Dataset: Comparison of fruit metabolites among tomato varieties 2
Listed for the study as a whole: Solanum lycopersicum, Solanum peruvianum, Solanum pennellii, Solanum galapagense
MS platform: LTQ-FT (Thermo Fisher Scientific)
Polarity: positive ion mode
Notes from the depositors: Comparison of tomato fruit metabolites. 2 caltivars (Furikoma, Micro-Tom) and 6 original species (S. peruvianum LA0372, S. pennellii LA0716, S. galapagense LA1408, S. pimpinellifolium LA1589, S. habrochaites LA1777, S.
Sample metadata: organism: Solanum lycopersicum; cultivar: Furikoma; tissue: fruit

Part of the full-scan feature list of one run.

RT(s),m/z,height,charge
882,811.401,1.6e4,-
882,1124.676,7.4e3,-
884,378.025,1.7e4,-
884,810.842,5.9e3,-
886,142.097,2.9e4,-
886,143.118,9.1e3,-
886,612.208,9.1e3,-
886,545.944,7.9e3,-
886,1101.730,6.8e3,-
886,541.615,6.3e3,-
886,811.386,5.6e3,-
886,267.236,4.9e3,-
886,236.181,4.3e3,-
888,195.088,1.1e4,-
890,609.299,2.0e4,-
890,382.029,1.3e4,-
890,378.028,9.8e3,-
890,810.949,8.2e3,-
890,378.018,4.4e3,-
892,810.341,8.0e3,-
894,380.036,1.2e4,-
894,540.924,3.6e3,-
896,199.029,8.9e3,-
896,250.209,7.0e3,-
896,612.288,4.9e3,-
896,380.041,4.8e3,-
898,810.447,1.1e4,-
898,142.098,4.6e3,-
903,236.184,3.8e4,-
903,308.000,1.3e4,-
903,324.207,1.0e4,-
903,143.118,9.3e3,-
903,551.852,5.8e3,-
903,377.045,5.3e3,-
905,239.212,1.1e4,-
907,207.159,1.2e4,-
907,540.938,9.4e3,-
911,198.185,1.8e4,-
911,217.040,5.2e3,-
913,236.184,3.8e4,-
913,142.097,3.2e4,-
915,541.280,1.4e4,-
915,271.188,5.7e3,-
919,198.185,1.6e4,-
919,324.207,1.1e4,-
919,207.159,9.5e3,-
919,818.394,5.4e3,-
919,378.045,5.4e3,-
921,469.353,2.2e4,-
921,551.351,1.1e4,-
921,195.088,1.0e4,-
921,143.118,1.0e4,-
921,236.114,5.6e3,-
925,142.097,3.4e4,-
925,266.232,2.9e4,-
925,379.033,5.4e3,-
925,1139.650,4.7e3,-
925,235.146,2.7e3,-
927,249.206,3.1e4,-
927,199.029,1.0e4,-
927,1101.662,6.5e3,-
927,249.203,4.3e3,-
933,381.035,1.7e4,-
933,284.207,1.5e4,-
933,224.186,1.2e4,-
933,545.943,6.9e3,-
933,834.907,6.6e3,-
933,250.209,4.7e3,-
935,207.159,1.1e4,-
935,641.269,6.3e3,-
935,1102.663,6.1e3,-
939,610.273,2.9e4,-
939,143.118,1.1e4,-
939,540.604,7.6e3,-
939,415.198,6.7e3,-
939,609.310,3.8e3,-
941,818.411,2.3e4,-
941,324.207,1.2e4,-
941,1120.726,5.7e3,-
941,380.041,5.7e3,-
942,376.042,2.3e4,-
942,308.000,1.2e4,-
942,834.406,8.2e3,-
948,551.853,7.6e3,-
950,379.042,5.5e3,-
952,224.186,9.0e3,-
952,250.209,5.3e3,-
960,267.236,7.2e3,-
960,811.382,5.7e3,-
960,236.114,4.9e3,-
962,143.118,9.9e3,-
964,199.029,1.1e4,-
964,1101.661,5.6e3,-
966,294.264,1.8e4,-
966,1120.726,6.0e3,-
968,198.185,1.8e4,-
968,309.998,1.2e4,-
968,811.375,6.6e3,-
970,324.207,1.2e4,-
970,195.088,1.2e4,-
